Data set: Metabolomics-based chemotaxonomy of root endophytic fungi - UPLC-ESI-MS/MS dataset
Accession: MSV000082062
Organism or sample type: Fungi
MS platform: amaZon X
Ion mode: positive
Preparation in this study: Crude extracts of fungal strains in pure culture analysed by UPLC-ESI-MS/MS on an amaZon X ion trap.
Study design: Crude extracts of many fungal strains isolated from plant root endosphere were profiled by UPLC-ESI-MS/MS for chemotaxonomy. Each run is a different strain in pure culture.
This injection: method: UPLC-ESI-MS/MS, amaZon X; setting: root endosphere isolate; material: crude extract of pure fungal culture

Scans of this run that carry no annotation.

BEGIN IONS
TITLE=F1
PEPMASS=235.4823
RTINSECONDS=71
131.1293 22
146.9407 18
151.1728 24
157.1333 61
159.1082 61
165.0627 26
175.0581 74
176.1301 37
185.0848 44
189.1089 69
191.1314 90
193.0613 27
203.0242 100
207.1128 18
END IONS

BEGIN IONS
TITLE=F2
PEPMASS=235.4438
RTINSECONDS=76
105.1096 31
131.1307 36
147.0668 32
159.1588 100
175.0129 59
176.1778 30
185.1891 37
188.9948 69
189.9487 25
191.0540 95
193.0715 51
203.0152 52
206.9062 38
217.0651 42
END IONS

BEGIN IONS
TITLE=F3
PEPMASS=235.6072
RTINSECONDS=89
131.0511 28
147.1296 42
159.1778 65
165.1234 31
171.0905 29
175.0473 65
175.9825 24
184.9794 36
189.0829 100
191.1637 43
193.0547 31
203.0825 67
207.2471 26
217.0779 53
END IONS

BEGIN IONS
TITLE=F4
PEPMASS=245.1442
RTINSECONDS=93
120.0920 96
153.0846 11
155.0844 24
165.0529 23
175.1466 13
186.2311 100
187.1484 19
197.1250 12
201.1584 45
209.1468 18
215.1096 22
217.0293 68
225.0465 48
226.0695 39
END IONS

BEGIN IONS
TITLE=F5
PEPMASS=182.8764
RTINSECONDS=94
113.8968 6
123.0330 100
135.1156 8
162.9277 4
164.1465 5
END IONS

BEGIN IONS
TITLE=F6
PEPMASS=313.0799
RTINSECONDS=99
109.0480 37
147.9601 56
162.0521 42
212.8344 41
237.1263 40
237.9280 39
257.1978 89
269.8031 48
291.9311 57
293.1130 100
293.2974 44
294.0720 69
294.9860 59
296.0320 46
END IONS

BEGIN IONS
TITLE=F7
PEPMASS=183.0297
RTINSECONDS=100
123.0539 100
135.0511 6
141.8134 5
159.9584 2
163.8655 6
END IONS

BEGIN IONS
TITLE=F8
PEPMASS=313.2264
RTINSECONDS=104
123.1365 74
135.1091 44
211.0180 37
237.2040 41
249.0361 32
254.0510 30
256.1135 39
257.2068 39
268.0537 32
277.1283 84
279.1893 31
295.1091 100
296.0367 68
297.0846 32
END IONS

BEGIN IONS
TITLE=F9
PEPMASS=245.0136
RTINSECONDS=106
120.0431 100
135.0860 35
147.0217 21
149.0532 23
175.0533 23
187.2090 28
189.2095 26
215.0537 93
217.1093 51
221.8922 24
225.0570 23
226.0978 79
227.0363 49
228.0341 36
END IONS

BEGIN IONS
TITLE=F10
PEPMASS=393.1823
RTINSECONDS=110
149.0393 21
150.0449 11
171.1168 10
195.1090 11
213.1305 11
266.1628 12
268.1002 100
269.1136 27
278.9308 20
335.1494 15
374.0149 22
375.2462 13
375.9774 10
377.1057 10
END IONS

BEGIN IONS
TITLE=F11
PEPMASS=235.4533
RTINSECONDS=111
133.1224 37
143.1107 26
147.1615 27
157.0680 68
159.1055 66
175.0594 59
176.1666 52
179.0612 29
185.1324 38
189.1058 98
191.1474 100
193.0207 56
203.0595 42
217.0253 47
END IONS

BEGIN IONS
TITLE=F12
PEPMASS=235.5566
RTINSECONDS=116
121.1151 34
157.0792 29
159.1097 100
164.9053 27
175.1425 41
176.1156 35
179.1114 58
185.0269 67
189.1132 63
191.0602 31
203.0691 60
206.0205 24
207.0137 54
217.0458 38
END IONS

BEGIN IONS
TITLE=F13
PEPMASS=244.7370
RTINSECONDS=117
120.0849 98
135.1136 26
149.0351 37
153.9591 25
160.9963 30
173.0844 52
199.1958 39
203.8228 47
213.0530 25
225.0575 55
225.2018 26
226.0190 72
227.1447 100
228.0488 65
END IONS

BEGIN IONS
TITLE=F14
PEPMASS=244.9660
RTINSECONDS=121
120.0566 100
136.0223 20
149.1155 20
169.0437 60
173.0409 48
173.1696 19
186.0628 51
187.1376 33
196.9863 19
200.0887 27
213.1156 32
216.0530 28
216.9594 21
217.1686 32
END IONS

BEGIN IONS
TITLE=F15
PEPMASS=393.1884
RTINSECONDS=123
148.9907 53
166.9959 22
195.0134 19
210.9921 22
251.0865 26
267.1004 34
268.1191 100
269.1152 58
279.0583 51
335.2202 54
352.1800 19
374.0080 28
375.0812 24
376.2914 40
END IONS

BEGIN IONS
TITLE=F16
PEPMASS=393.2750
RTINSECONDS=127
211.1697 20
215.1680 14
249.0901 16
251.1116 12
259.0118 18
267.1124 52
268.1864 100
269.1177 23
314.2014 14
333.0351 16
352.1899 14
371.9494 22
374.0446 29
376.1994 29
END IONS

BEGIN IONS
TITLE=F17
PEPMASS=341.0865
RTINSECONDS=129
177.0830 30
220.9566 31
221.1842 24
233.9908 23
247.1932 29
281.9409 35
282.2550 23
285.1807 21
299.9914 20
312.1890 35
320.0067 21
321.0791 46
322.1475 100
323.0573 29
END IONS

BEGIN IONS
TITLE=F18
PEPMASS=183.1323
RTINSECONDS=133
109.1463 7
111.9253 18
122.9470 100
123.1626 95
141.0195 11
141.8364 27
163.1667 6
164.9592 87
167.8967 25
END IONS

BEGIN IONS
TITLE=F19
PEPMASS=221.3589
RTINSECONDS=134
109.0217 33
111.0524 28
120.1147 20
123.0216 12
135.0845 38
149.1465 11
158.9981 17
163.1159 14
189.9898 23
193.1170 34
201.0873 100
202.0217 16
205.0222 15
208.9591 14
END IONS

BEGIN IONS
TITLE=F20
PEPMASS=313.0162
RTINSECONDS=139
151.1241 59
165.1015 39
216.9281 35
235.1626 30
249.0324 29
257.1900 100
283.0607 32
283.8748 36
291.7101 31
293.1860 99
293.9439 28
295.1190 70
296.0498 89
297.0417 64
END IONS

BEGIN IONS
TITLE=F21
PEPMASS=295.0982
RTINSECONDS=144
109.0877 14
163.1275 26
192.0380 14
220.0157 13
239.9593 17
241.1096 17
243.0195 14
246.8879 16
261.0381 21
264.0153 30
275.0459 57
276.1180 29
277.1409 100
278.0142 25
END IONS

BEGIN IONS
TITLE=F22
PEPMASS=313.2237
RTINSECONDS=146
123.1462 41
224.0218 34
239.0138 35
253.0603 61
255.9430 35
257.1763 32
277.2314 71
280.0949 48
293.0379 97
293.9853 67
294.9521 38
295.1551 100
296.2756 93
297.1267 38
END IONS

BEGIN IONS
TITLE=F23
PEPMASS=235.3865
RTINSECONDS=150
123.0939 38
131.0789 32
147.1146 43
157.0818 36
159.0816 100
161.0566 29
173.1295 29
175.1157 46
176.0771 68
189.1059 61
191.0968 69
205.0118 38
207.0962 49
217.1224 74
END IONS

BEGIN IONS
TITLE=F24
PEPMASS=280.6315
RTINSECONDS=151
159.0357 40
161.0361 61
177.0622 51
178.0560 56
178.9875 100
187.0265 65
202.0084 69
205.0442 82
208.0440 69
220.0522 35
245.1192 36
260.9862 38
262.1038 40
263.2343 54
END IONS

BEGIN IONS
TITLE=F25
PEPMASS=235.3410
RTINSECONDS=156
157.1499 29
159.0988 82
175.1284 68
176.0583 35
185.1272 38
189.0698 60
191.1309 100
193.0869 44
203.0567 93
205.0377 82
207.0247 67
215.9877 23
217.0420 49
217.2670 21
END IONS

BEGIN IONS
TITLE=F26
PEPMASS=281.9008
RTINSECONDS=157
145.1070 6
161.0419 8
163.0669 11
176.1009 6
177.0526 6
179.0193 100
180.0279 10
187.0189 10
205.0278 7
207.1050 5
208.0842 10
247.1976 14
263.2039 9
265.2714 11
END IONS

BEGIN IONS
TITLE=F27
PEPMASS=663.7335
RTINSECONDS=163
495.2377 28
496.2358 33
551.2947 100
552.2709 63
561.8488 10
598.8743 9
599.5712 11
607.3459 98
608.0771 13
608.3173 12
616.0039 10
618.9183 9
628.0278 9
644.0630 12
END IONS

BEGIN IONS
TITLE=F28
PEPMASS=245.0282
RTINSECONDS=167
120.0986 56
147.1055 12
157.0219 22
159.9591 12
186.1596 46
187.2203 15
189.1893 13
196.7719 21
199.8983 12
201.9906 19
217.1151 100
225.1196 44
226.9749 34
242.8889 27
END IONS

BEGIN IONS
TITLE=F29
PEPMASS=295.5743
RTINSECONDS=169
143.0772 31
173.1705 40
232.0243 27
238.0129 25
239.1325 25
246.0380 22
249.1022 24
259.1199 28
270.7587 20
275.9393 66
276.2377 37
277.0789 100
277.3079 54
278.1631 92
END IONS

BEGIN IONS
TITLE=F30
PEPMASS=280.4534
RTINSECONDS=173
159.0993 23
161.0595 28
163.0888 23
176.1222 15
177.0721 35
178.0614 17
179.0602 27
186.0973 15
187.0622 64
202.0699 42
205.0804 54
208.0806 100
220.0700 22
248.0446 24
END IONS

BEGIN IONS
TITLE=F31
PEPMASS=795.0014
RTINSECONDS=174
459.0707 3
479.0114 3
487.0832 3
490.9557 4
502.0616 7
519.9985 7
529.9709 18
530.9971 4
546.0416 9
547.0553 4
547.9934 100
549.0135 19
569.0622 3
632.8654 3
END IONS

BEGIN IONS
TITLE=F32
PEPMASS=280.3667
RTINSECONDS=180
159.0783 17
161.0516 24
163.0779 18
176.0740 15
177.0752 37
178.0521 19
179.0272 31
186.0486 13
187.0633 68
202.0609 41
205.0486 56
208.0829 100
220.0617 21
248.0467 21
END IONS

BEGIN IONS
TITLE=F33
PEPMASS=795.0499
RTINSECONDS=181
451.0515 4
474.0569 3
477.9872 5
478.9886 4
501.9972 7
505.0277 4
520.0275 8
530.0063 19
530.9989 5
545.9727 7
547.0580 4
548.0088 100
549.0159 25
569.2212 3
END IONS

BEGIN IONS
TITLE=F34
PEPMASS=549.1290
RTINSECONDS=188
269.0330 15
437.1235 12
438.0668 62
439.0200 100
440.0415 24
453.8176 9
476.9920 11
484.9680 8
505.0225 16
512.9631 9
520.0347 15
521.1427 12
530.9934 43
532.0529 14
END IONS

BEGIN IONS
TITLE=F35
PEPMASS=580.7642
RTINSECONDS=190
302.0219 100
303.0304 16
333.0572 19
335.1504 48
453.1013 11
487.9010 13
504.0349 11
518.0587 19
533.7607 12
533.9875 25
547.0188 12
548.9711 15
562.0714 17
564.0844 14
END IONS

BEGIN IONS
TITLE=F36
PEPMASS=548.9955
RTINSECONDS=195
323.9799 87
336.1780 46
383.2726 52
439.0793 95
440.0068 98
457.0859 64
476.4721 77
484.9881 82
486.0160 69
519.2063 72
521.0219 59
529.9817 93
531.0619 100
540.1233 58
END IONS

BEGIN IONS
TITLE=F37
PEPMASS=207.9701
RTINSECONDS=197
133.0034 15
143.0216 9
149.0223 8
156.9598 37
160.1150 12
175.9277 12
176.1783 34
177.0841 20
177.9279 35
179.1143 11
187.9593 15
188.1576 5
190.8853 100
191.1142 15
END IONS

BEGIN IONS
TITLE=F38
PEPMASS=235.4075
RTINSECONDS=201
119.1090 32
139.1059 35
159.1470 100
161.0649 30
175.0297 44
176.0886 49
185.1412 34
189.0690 55
191.1045 56
193.0292 46
203.0298 92
205.0916 71
205.9621 23
217.0236 73
END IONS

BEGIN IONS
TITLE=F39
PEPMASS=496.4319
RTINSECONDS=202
325.0945 2
334.1230 7
335.1520 2
336.1709 3
435.0706 13
436.0526 100
437.0633 22
438.0240 7
464.0186 7
467.0189 5
469.0576 5
478.2596 2
END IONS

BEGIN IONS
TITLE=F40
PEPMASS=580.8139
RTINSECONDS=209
213.9592 2
270.0619 3
272.0073 14
273.0444 4
302.0359 100
302.6725 4
303.0035 23
345.7741 4
349.7195 2
433.0755 3
439.5398 4
548.9916 3
566.3383 2
END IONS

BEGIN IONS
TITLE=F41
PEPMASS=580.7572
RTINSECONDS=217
272.0325 13
302.0510 100
302.9850 14
512.0337 20
516.1299 13
520.0208 13
542.9633 13
544.0284 25
548.9739 14
560.7169 13
561.1373 24
561.6581 13
562.1633 19
563.0721 29
END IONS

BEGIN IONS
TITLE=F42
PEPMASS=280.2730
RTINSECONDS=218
159.0578 55
161.0388 49
163.1023 34
176.1384 30
177.0349 86
179.0362 100
187.0767 57
188.0264 31
202.0058 92
205.0649 97
208.0463 90
220.0933 49
247.9945 41
262.0880 59
END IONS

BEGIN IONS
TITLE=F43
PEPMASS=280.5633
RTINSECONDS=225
159.0244 31
161.0475 62
163.0824 19
177.0520 62
178.0623 27
179.0426 100
187.0304 49
202.0330 59
205.0476 49
208.0788 58
220.0553 25
234.0984 27
261.1564 21
262.0769 51
END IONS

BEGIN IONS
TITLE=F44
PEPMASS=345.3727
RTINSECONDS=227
169.0386 15
170.0341 3
295.0658 3
313.0865 100
314.1003 17
327.0792 13
328.1775 2
END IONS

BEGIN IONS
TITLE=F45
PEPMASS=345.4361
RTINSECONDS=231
169.0284 5
187.1091 5
244.0413 4
299.9987 6
303.9826 10
305.1718 4
311.1382 5
313.0226 100
314.0701 21
324.0129 6
326.0787 8
327.1063 34
328.0725 10
336.1157 4
END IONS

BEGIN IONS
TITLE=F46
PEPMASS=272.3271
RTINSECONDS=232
181.1155 15
206.9716 32
211.0816 13
225.0692 14
226.0085 18
226.2747 13
227.0932 24
229.0217 25
239.0763 18
243.0552 19
252.1998 12
253.0607 59
254.0767 100
255.0309 25
END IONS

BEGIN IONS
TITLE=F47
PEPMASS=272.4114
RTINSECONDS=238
115.0217 24
185.9905 23
187.0760 34
196.9282 30
211.0238 57
226.0215 22
226.8451 62
227.0752 26
244.1493 22
253.1158 43
253.9613 100
254.1520 57
255.1146 40
257.0248 43
END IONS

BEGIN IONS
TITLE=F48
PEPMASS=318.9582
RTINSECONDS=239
129.1336 19
214.1300 22
215.9348 26
216.9591 24
248.2131 23
257.0383 66
259.0263 34
275.0721 35
283.0764 20
286.0425 40
289.0575 27
299.1024 100
300.1495 43
301.0545 44
END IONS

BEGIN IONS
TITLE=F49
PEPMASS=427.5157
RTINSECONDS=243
201.1351 77
226.1281 50
227.0708 86
253.0947 72
271.1281 59
281.0978 37
282.1304 59
293.1675 83
300.1413 44
311.0967 53
312.1421 36
339.1014 34
391.1210 33
409.1515 100
END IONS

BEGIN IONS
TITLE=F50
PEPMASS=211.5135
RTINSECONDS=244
110.0197 7
126.0830 12
127.0653 75
137.0217 37
146.9574 5
147.1490 35
149.0676 100
161.1764 7
175.2078 7
181.8405 27
183.0517 11
192.0832 10
192.7843 26
193.0313 16
END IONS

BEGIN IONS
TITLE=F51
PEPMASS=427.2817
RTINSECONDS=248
201.1071 100
227.0953 92
236.9940 32
253.0865 36
263.0516 39
265.0512 33
269.1109 32
293.0989 79
297.1453 40
312.1685 37
321.1995 37
339.1741 35
409.1189 85
410.1348 44
END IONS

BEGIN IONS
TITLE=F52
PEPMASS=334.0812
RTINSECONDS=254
214.9940 13
225.0547 11
255.1179 9
259.0438 14
273.1678 9
297.1088 12
299.0629 14
302.0609 100
303.0253 23
314.1109 41
314.3395 9
315.0176 32
316.0133 16
317.1614 10
END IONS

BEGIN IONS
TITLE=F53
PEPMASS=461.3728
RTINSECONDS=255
299.1201 6
310.1296 5
397.1576 5
411.1315 19
412.1564 9
425.1540 4
426.9992 5
429.1321 100
430.1425 27
441.9698 10
442.1517 5
443.1716 20
444.0919 14
445.1228 12
END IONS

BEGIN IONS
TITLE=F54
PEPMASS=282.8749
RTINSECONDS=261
161.1296 2
163.0623 2
177.0970 3
178.9939 3
218.9856 13
247.0394 26
248.2201 3
255.1077 2
262.9993 3
264.1237 6
265.0057 100
266.0370 6
END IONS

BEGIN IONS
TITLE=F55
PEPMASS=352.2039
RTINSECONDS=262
177.1457 7
187.0423 13
202.0485 7
208.0634 9
214.9734 7
243.0535 12
248.0130 67
255.0162 7
297.1632 11
303.1013 8
315.0797 22
333.0986 100
334.1057 48
335.2002 11
END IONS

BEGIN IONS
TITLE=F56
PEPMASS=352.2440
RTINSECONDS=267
159.0556 8
177.0622 10
178.0694 13
187.0835 8
188.0373 8
191.0562 10
202.0548 30
205.1011 11
219.9657 12
220.1687 6
248.0294 100
249.0194 25
262.0443 9
334.0381 11
END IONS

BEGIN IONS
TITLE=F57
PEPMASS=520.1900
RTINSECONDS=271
313.0316 12
445.2548 8
457.0433 11
459.0960 8
460.1790 7
474.9341 8
475.1964 8
483.0522 11
484.1266 9
488.1063 8
491.0848 13
501.1812 26
502.0715 17
503.1872 100
END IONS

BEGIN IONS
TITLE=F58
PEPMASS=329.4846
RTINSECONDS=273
227.0613 13
243.1185 6
255.1422 24
269.0387 18
270.1024 7
271.0169 6
283.1069 26
284.0078 6
293.1361 10
301.1110 46
310.0213 7
311.1137 35
312.0073 100
313.0638 11
END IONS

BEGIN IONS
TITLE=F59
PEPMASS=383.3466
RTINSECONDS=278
157.0584 19
225.1229 16
227.1244 22
235.0488 19
249.1321 24
252.0845 18
261.1174 29
275.1835 27
279.1203 18
293.1810 34
313.0923 18
341.0480 71
356.0718 100
365.1109 34
END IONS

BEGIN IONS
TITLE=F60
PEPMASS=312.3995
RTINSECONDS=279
234.0170 24
234.9906 20
251.0408 46
253.0897 21
256.0402 21
266.0425 32
267.1454 18
270.0366 23
280.9521 43
282.9323 22
284.0241 100
293.1038 49
294.0430 28
295.1446 51
END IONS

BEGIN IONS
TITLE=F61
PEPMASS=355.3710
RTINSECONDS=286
123.1427 7
133.0404 13
217.0149 8
261.2718 8
277.0735 10
294.1055 9
309.1006 13
319.1299 12
323.9565 9
327.0992 10
335.8076 9
336.0707 30
337.0919 100
338.1287 37
END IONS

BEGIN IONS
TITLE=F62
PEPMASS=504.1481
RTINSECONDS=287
205.0643 18
208.9954 11
369.0042 11
458.1197 13
459.2043 38
459.9733 11
460.2246 16
471.2035 11
473.1661 12
484.1571 18
485.0893 29
486.0670 26
487.2060 100
488.1755 33
END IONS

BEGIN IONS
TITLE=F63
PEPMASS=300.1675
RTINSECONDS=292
199.0792 16
213.0872 6
216.1482 20
217.0798 100
218.0874 6
231.1246 27
240.0970 38
241.0863 32
258.1063 45
259.1056 8
263.0640 11
265.9742 7
280.0390 29
281.0594 9
END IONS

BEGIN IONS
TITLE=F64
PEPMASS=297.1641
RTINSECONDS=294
177.0315 7
219.0346 5
233.0453 4
247.0235 8
251.0872 5
260.1027 8
261.0059 13
265.0065 36
266.0395 3
277.1309 4
279.0343 100
280.0201 8
END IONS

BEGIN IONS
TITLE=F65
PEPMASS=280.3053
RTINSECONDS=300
159.1034 8
161.0656 8
177.0303 32
177.1697 7
178.0618 14
179.0291 13
189.0552 32
192.0038 34
204.0859 24
205.0086 100
205.9924 8
207.0453 11
262.0712 55
263.0206 11
END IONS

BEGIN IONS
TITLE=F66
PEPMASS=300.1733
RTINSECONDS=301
171.0409 10
213.1155 11
217.0376 16
223.2289 10
239.1201 23
241.1466 8
253.1204 9
257.0970 12
258.1060 11
263.0427 24
266.0174 33
270.1652 11
280.0279 100
281.0294 43
END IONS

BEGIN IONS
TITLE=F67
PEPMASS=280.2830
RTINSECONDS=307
145.9761 23
165.0778 18
177.0235 33
189.0717 49
192.0471 23
193.0510 17
204.0720 25
205.0605 100
219.9919 25
248.0009 16
249.0744 18
261.0730 81
262.0456 94
263.0148 29
END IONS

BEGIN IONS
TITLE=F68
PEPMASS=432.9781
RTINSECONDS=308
195.1211 13
223.1049 62
224.0475 13
251.0620 28
335.1544 14
357.1021 15
379.1619 18
395.1369 15
397.1933 19
399.1646 18
413.1528 100
414.1383 81
415.1561 58
416.1241 19
END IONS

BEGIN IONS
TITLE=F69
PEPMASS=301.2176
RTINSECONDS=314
172.8968 7
199.0009 13
201.0779 7
212.8692 8
213.1397 10
217.0536 28
231.1761 8
241.0342 39
259.1533 62
272.9910 9
281.0651 25
282.0327 30
283.0714 100
284.1467 22
END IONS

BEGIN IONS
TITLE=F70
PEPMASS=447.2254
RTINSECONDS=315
181.0524 3
209.1657 27
210.1363 5
237.1130 100
238.1079 13
265.1257 32
266.0984 7
411.1176 9
412.1664 2
428.1068 4
429.1092 29
430.1484 6
431.1296 3
436.6970 4
END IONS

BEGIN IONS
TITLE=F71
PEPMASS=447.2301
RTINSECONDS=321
209.1926 41
237.1368 100
238.1288 19
254.0650 6
265.0840 17
315.1002 5
386.2353 6
411.1160 16
413.0289 9
427.1512 8
428.1447 13
429.1461 48
430.1623 15
431.0903 7
END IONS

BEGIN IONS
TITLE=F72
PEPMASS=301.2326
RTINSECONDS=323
217.1071 41
223.1488 18
239.1242 31
240.0845 17
241.0652 70
253.0892 19
255.1018 19
257.1595 46
259.0911 100
263.1168 16
271.0329 17
281.0925 53
282.0680 23
283.1208 71
END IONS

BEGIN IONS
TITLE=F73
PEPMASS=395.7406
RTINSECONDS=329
213.0647 15
269.0817 17
281.1406 19
287.0986 15
334.1643 18
335.0922 36
347.9996 17
349.1782 21
358.0718 14
359.0340 23
376.1953 42
377.1288 100
378.1303 43
379.0899 29
END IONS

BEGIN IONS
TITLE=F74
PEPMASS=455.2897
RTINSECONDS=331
273.0965 5
309.1397 4
329.0892 5
337.1332 7
355.0960 100
356.1072 25
393.1156 5
395.0576 5
411.1685 5
435.0889 6
436.1302 7
437.1552 30
438.1492 8
439.1137 5
END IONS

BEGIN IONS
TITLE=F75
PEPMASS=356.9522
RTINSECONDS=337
253.1094 3
269.0629 5
277.1505 4
294.2334 2
295.1142 8
296.0668 4
297.1025 3
309.1391 4
312.1797 5
319.1368 4
337.1376 100
338.1337 24
339.1499 13
340.1698 6
END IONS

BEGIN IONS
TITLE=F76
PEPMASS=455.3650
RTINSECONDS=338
273.0694 16
355.1182 55
381.1399 14
395.1787 15
396.0586 22
397.0765 16
409.0868 13
419.1301 15
421.1784 14
436.1108 51
437.1541 100
438.1418 26
439.1626 42
439.7386 14
END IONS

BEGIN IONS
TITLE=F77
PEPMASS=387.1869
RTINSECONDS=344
269.1089 4
285.1650 5
287.0961 15
301.1304 4
309.1209 11
327.1418 13
329.0953 14
345.1515 5
351.1416 16
352.0971 4
367.1693 9
368.1711 5
369.1127 100
370.1479 16
END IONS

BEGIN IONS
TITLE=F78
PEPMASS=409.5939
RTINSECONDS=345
162.1304 13
226.1453 23
242.1149 15
256.0330 12
260.1173 17
271.0975 100
291.0591 13
309.0717 54
310.1075 19
346.1938 13
351.1502 18
391.0885 63
392.1562 23
393.0730 32
END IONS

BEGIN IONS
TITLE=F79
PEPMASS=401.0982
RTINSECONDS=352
275.1448 8
307.1781 7
317.1984 7
335.1641 7
337.1820 7
339.1752 6
353.2838 9
355.2154 10
365.2002 41
366.2010 10
381.1719 21
382.1728 6
383.2162 100
384.2104 18
END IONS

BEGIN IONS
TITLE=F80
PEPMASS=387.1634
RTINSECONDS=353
151.0891 13
255.1312 15
257.0466 12
307.1984 21
311.1194 18
325.1714 23
339.1578 15
344.9689 13
349.1649 27
351.1200 11
367.1496 100
368.1389 27
369.0728 80
370.1150 11
END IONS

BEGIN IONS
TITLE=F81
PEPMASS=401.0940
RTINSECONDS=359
273.1695 15
321.1347 23
337.1685 23
339.1181 14
341.1926 21
345.1485 10
353.1812 9
355.1936 23
357.1814 13
365.1649 52
381.1651 62
382.1336 21
383.1882 100
384.1785 16
END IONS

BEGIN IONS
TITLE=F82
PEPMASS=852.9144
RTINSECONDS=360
398.2834 18
419.0672 8
423.1387 11
439.1409 9
440.1819 5
453.1245 7
455.1191 7
573.2019 5
706.4288 100
707.3889 40
708.3864 7
816.1595 6
833.1167 5
834.2714 6
END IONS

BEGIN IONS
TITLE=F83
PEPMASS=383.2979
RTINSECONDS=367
199.1268 7
201.1628 10
213.1358 8
285.2006 7
307.1536 7
319.1255 9
323.1614 12
335.1908 17
336.1467 8
337.1773 12
341.1356 11
347.2639 21
365.1876 100
366.2044 16
END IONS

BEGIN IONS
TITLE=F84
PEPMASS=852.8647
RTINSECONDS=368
398.3000 22
423.1620 91
433.0550 20
435.1178 42
451.1500 38
452.1178 20
453.1450 57
455.1698 32
706.4216 100
707.3700 52
708.4366 21
832.2496 21
833.2930 31
834.2437 29
END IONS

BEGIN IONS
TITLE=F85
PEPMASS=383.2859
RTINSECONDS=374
235.0409 9
253.0976 9
255.0887 8
297.1566 9
321.1957 10
323.1808 11
325.1202 13
337.2036 22
347.2236 36
355.1744 17
363.1679 13
364.2361 12
365.1869 100
366.2286 11
END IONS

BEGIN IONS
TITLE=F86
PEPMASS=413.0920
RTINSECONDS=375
227.1251 23
271.0660 14
313.1006 14
335.1484 15
349.1600 22
351.1284 25
355.1292 14
367.1673 21
369.1433 61
375.1992 15
377.1127 21
393.1407 100
394.1375 30
395.1571 88
END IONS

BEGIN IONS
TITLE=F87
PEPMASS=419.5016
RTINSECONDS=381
203.0656 2
301.1200 3
305.1583 3
319.1891 4
347.1813 3
355.2144 5
365.2498 16
366.1766 5
383.2058 44
384.2319 11
400.1331 3
401.2247 100
402.1608 21
403.2032 3
END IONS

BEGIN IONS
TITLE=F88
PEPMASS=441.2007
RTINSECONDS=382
309.1284 11
339.0585 11
355.1330 33
356.1411 15
379.0944 12
381.0052 13
393.1816 12
395.1495 17
405.1734 17
421.1795 95
422.0908 37
423.1614 100
424.2010 26
425.1784 28
END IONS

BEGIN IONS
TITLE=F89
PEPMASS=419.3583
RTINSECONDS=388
243.0986 10
321.1400 8
347.2095 7
365.1469 17
366.2388 9
382.2318 13
383.2070 46
384.3026 11
389.1442 12
399.2279 17
400.1843 28
401.2018 100
402.0690 12
402.3424 7
END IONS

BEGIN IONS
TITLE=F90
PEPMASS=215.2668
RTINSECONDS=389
138.1781 3
156.1252 4
157.0650 20
168.1154 4
169.0687 9
171.0742 8
173.0748 20
182.0676 20
197.1081 100
END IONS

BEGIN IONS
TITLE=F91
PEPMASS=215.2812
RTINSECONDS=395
105.1157 2
154.9928 3
156.2031 4
157.0683 11
159.1591 4
169.0815 4
171.0216 3
172.1778 2
173.0044 4
182.0788 10
197.0730 100
END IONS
